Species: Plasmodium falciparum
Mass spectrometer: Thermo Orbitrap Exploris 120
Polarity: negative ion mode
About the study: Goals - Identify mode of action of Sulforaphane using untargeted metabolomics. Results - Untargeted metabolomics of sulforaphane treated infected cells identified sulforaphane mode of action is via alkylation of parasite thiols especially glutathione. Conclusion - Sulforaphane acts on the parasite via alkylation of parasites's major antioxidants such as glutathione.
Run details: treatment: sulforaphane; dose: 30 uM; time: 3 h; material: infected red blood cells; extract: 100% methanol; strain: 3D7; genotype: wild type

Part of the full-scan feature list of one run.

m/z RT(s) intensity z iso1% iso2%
983.732 269 2.8e5 - - -
987.755 269 1.5e5 - - -
1035.763 269 1.3e5 - - -
1008.736 269 9.5e4 - - -
649.634 270 1.9e5 1 23 -
82.729 270 1.8e5 - - -
255.224 270 6.6e4 - - -
283.256 271 1.8e5 - - -
1034.751 271 6.5e4 - - -
667.543 272 8.9e4 - - -
415.183 274 9.8e4 - - -
130.051 275 7.4e4 - - -
666.540 276 3.2e5 - - -
731.543 276 2.2e5 1 36 -
700.529 276 1.5e5 - - -
285.271 277 1.0e5 - - -
984.736 278 1.7e5 - - -
729.564 278 8.1e4 - - -
88.040 279 9.6e4 - - -
648.632 280 3.9e5 - - -
116.929 280 1.8e5 - - -
997.748 280 8.3e4 - - -
82.841 280 7.2e4 - - -
1037.779 280 1.8e5 - - -
985.748 282 7.2e5 1 66 -
778.577 282 2.1e5 1 54 20
82.729 282 1.9e5 - - -
758.571 282 1.4e5 1 53 -
1036.767 282 9.0e4 - - -
255.225 282 6.9e4 - - -
1012.767 283 5.9e5 - - -
1010.751 283 2.2e5 - - -
1039.794 283 1.8e5 - - -
1009.748 286 3.6e5 - - -
255.242 286 7.8e4 - - -
746.562 287 4.4e5 - - -
674.646 287 8.6e4 1 60 -
999.763 288 1.0e5 1 57 -
747.564 290 1.1e5 - - -
283.256 290 1.5e5 - - -
770.569 291 7.0e4 - - -
1013.776 292 3.5e5 - - -
1038.783 292 1.2e5 - - -
283.256 293 1.2e5 - - -
255.225 293 6.9e4 - - -
93.021 295 8.5e4 - - -
255.224 296 7.7e4 - - -
1014.782 297 1.8e5 - - -
829.608 297 7.1e4 - - -
1040.798 298 1.2e5 - - -
1015.785 300 8.6e4 - - -
77.013 304 2.3e5 - - -
641.573 311 2.3e5 - - -
103.999 312 9.1e4 - - -
92.022 314 7.7e4 - - -
283.256 316 9.3e4 - - -
75.007 318 2.4e5 - - -
77.014 320 7.1e4 - - -
642.576 321 1.3e5 - - -
93.020 321 8.3e4 - - -
283.256 324 9.0e4 - - -
75.007 325 2.2e5 - - -
196.867 328 7.5e4 - - -
125.900 329 1.6e5 - - -
212.835 329 8.3e4 - - -
123.902 331 4.2e5 - - -
194.869 331 7.5e4 - - -
75.010 332 2.5e5 - - -
214.833 332 8.8e4 - - -
132.929 333 2.1e5 - - -
108.996 335 1.4e5 - - -
313.078 336 1.5e5 - - -
361.260 336 9.4e4 - - -
277.194 337 6.9e4 - - -
76.970 338 1.0e5 - - -
279.191 338 1.0e5 - - -
133.087 339 1.9e5 - - -
233.155 339 7.9e4 - - -
116.907 339 6.6e4 - - -
144.965 340 2.1e5 - - -
277.176 340 7.2e4 - - -
121.029 341 3.9e5 - - -
241.145 341 6.8e4 - - -
130.931 344 4.9e5 - - -
205.160 344 3.9e5 - - -
125.899 344 9.3e4 - - -
293.186 344 8.6e4 - - -
175.097 344 1.1e5 - - -
228.205 347 4.9e5 - - -
782.498 347 1.9e5 - - -
213.186 347 8.5e4 - - -
277.194 347 7.5e4 - - -
329.288 347 7.1e4 - - -
75.010 348 1.8e5 - - -
189.132 348 1.2e5 - - -
705.473 348 9.8e4 - - -
371.066 348 8.9e4 - - -
390.273 348 7.4e4 - - -
199.145 348 7.4e4 - - -
250.145 348 7.0e4 - - -
